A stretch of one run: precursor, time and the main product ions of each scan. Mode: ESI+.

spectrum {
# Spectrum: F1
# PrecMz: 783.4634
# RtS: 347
- 439.198 | 80
- 438.197 | 350
- 437.193 | 1000
- 370.294 | 64
- 370.265 | 51
- 369.261 | 211
- 368.333 | 41
- 367.329 | 98
- 350.305 | 47
}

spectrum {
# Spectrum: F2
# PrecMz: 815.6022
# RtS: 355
- 423.310 | 157
- 406.301 | 72
- 405.299 | 273
- 388.293 | 246
- 387.290 | 895
- 370.282 | 224
- 369.279 | 1000
- 357.278 | 175
- 337.252 | 109
- 227.144 | 78
}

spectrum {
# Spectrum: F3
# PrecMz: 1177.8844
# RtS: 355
- 787.597 | 58
- 786.595 | 168
- 785.593 | 370
- 375.289 | 91
- 358.283 | 254
- 357.280 | 1000
}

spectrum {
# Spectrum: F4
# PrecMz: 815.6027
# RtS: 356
- 815.602 | 134
- 423.311 | 136
- 405.298 | 133
- 388.294 | 107
- 387.289 | 798
- 370.284 | 173
- 369.278 | 1000
- 355.256 | 140
- 337.252 | 156
- 159.114 | 148
}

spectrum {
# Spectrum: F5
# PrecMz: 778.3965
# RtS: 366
- 778.398 | 534
- 742.376 | 215
- 580.324 | 134
- 532.300 | 283
- 514.289 | 216
- 314.278 | 189
- 313.274 | 1000
- 188.092 | 176
- 152.071 | 247
- 140.070 | 168
}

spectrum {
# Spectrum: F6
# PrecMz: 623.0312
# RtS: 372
- 623.030 | 1000
- 540.006 | 955
- 477.992 | 834
- 455.980 | 641
- 351.961 | 673
- 322.272 | 623
- 274.934 | 556
- 248.978 | 619
- 162.110 | 565
- 133.086 | 668
}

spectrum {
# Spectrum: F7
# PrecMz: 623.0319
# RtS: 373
- 623.029 | 722
- 558.011 | 279
- 540.006 | 1000
- 477.995 | 268
- 413.984 | 219
- 393.968 | 431
- 351.957 | 208
- 289.943 | 223
- 274.930 | 239
- 247.991 | 283
}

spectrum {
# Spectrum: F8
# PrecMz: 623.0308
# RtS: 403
- 623.033 | 1000
- 540.012 | 540
- 477.987 | 427
- 475.994 | 303
- 455.986 | 331
- 393.972 | 256
- 349.962 | 308
- 331.954 | 383
- 310.929 | 262
- 308.947 | 295
}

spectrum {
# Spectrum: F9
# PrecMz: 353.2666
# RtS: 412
- 353.267 | 1000
- 351.251 | 363
}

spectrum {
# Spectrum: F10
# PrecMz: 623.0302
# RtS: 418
- 623.032 | 870
- 540.005 | 770
- 477.986 | 1000
- 475.996 | 396
- 457.985 | 383
- 455.983 | 815
- 415.979 | 383
- 393.969 | 847
- 309.952 | 380
- 287.946 | 357
}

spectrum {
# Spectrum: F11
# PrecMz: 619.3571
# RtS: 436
- 540.003 | 1000
- 477.988 | 629
- 455.992 | 498
- 433.979 | 356
- 415.981 | 480
- 393.969 | 404
- 331.961 | 309
- 289.942 | 400
- 267.937 | 338
- 204.972 | 367
}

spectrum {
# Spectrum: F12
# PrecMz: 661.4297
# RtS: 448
- 365.169 | 146
- 364.175 | 121
- 363.176 | 625
- 362.183 | 283
- 361.178 | 1000
- 347.158 | 130
- 345.160 | 125
- 343.166 | 393
- 267.058 | 158
- 229.154 | 298
}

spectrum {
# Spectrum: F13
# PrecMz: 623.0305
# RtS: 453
- 623.030 | 997
- 558.015 | 502
- 540.003 | 1000
- 494.007 | 272
- 477.986 | 597
- 475.994 | 339
- 455.985 | 396
- 393.974 | 403
- 331.956 | 562
- 289.950 | 233
}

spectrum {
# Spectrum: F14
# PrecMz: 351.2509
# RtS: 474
- 351.250 | 1000
- 349.270 | 66
- 167.089 | 130
- 166.089 | 52
- 120.081 | 106
}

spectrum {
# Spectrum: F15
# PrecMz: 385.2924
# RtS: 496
- 385.293 | 1000
- 367.326 | 49
- 366.316 | 108
- 355.321 | 44
- 354.318 | 64
- 327.080 | 95
- 109.101 | 51
}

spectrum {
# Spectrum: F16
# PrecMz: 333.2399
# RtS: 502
- 333.240 | 1000
- 331.206 | 38
}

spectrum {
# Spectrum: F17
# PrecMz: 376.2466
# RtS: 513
- 376.246 | 1000
- 374.182 | 82
- 357.171 | 41
- 316.223 | 32
- 296.158 | 28
- 264.120 | 32
- 263.049 | 33
- 192.004 | 28
- 184.005 | 43
- 155.974 | 38
}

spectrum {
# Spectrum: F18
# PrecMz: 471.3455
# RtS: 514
- 471.345 | 1000
}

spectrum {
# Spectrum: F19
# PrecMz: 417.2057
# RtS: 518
- 417.206 | 1000
- 401.192 | 97
- 399.196 | 111
- 345.174 | 120
- 344.168 | 130
- 343.169 | 322
- 325.160 | 165
- 299.163 | 329
- 298.168 | 164
- 297.165 | 503
}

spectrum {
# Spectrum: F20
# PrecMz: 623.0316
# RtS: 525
- 623.031 | 1000
- 621.415 | 330
- 558.021 | 530
- 540.005 | 684
- 494.000 | 456
- 477.985 | 493
- 457.994 | 340
- 415.976 | 423
- 287.945 | 400
- 165.090 | 409
}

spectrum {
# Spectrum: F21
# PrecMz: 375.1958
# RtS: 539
- 375.196 | 1000
- 359.183 | 104
- 357.184 | 260
- 299.163 | 87
- 298.169 | 70
- 297.164 | 224
- 295.261 | 70
- 263.237 | 79
- 263.070 | 96
- 241.101 | 56
}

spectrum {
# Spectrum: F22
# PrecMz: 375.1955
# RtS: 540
- 375.196 | 1000
- 359.181 | 151
- 358.187 | 63
- 357.185 | 264
- 299.162 | 93
- 297.164 | 199
- 264.238 | 46
- 263.237 | 55
- 263.070 | 58
- 245.228 | 41
}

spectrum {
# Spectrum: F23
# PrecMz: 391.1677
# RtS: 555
- 391.169 | 1000
- 213.048 | 90
- 185.006 | 67
- 174.982 | 112
- 171.022 | 101
- 169.007 | 64
- 166.087 | 96
- 158.987 | 102
- 143.087 | 82
- 120.082 | 109
}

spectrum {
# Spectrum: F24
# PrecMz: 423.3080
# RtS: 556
- 423.307 | 1000
- 421.286 | 63
- 335.256 | 223
}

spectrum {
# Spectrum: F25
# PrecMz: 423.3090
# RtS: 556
- 423.307 | 1000
- 336.264 | 55
- 335.253 | 110
}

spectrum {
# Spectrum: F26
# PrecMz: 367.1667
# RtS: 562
- 367.170 | 1000
- 349.156 | 91
- 321.165 | 69
- 235.167 | 45
- 225.072 | 53
- 213.073 | 82
- 173.006 | 54
- 161.003 | 58
- 135.082 | 58
- 133.103 | 49
}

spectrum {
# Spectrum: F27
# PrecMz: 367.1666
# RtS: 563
- 367.169 | 1000
- 351.153 | 112
- 349.154 | 122
- 213.068 | 149
- 178.167 | 89
- 173.020 | 97
- 171.004 | 83
- 169.004 | 111
- 161.002 | 106
- 142.992 | 109
}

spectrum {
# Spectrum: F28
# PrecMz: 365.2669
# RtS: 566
- 365.267 | 1000
- 363.288 | 35
- 306.245 | 25
}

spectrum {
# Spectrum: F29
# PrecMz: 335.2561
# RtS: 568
- 335.258 | 1000
- 333.240 | 693
- 333.156 | 191
- 224.127 | 185
- 213.029 | 131
- 142.999 | 122
}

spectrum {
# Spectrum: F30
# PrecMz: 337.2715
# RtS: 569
- 337.271 | 1000
- 335.256 | 297
- 335.220 | 44
- 335.169 | 97
- 189.007 | 67
- 166.997 | 68
- 140.988 | 49
}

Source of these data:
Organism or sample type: Homo sapiens
Instrument: maXis
Study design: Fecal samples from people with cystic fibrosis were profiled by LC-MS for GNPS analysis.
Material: feces
Clinical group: cystic fibrosis
Data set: CF Fecal study
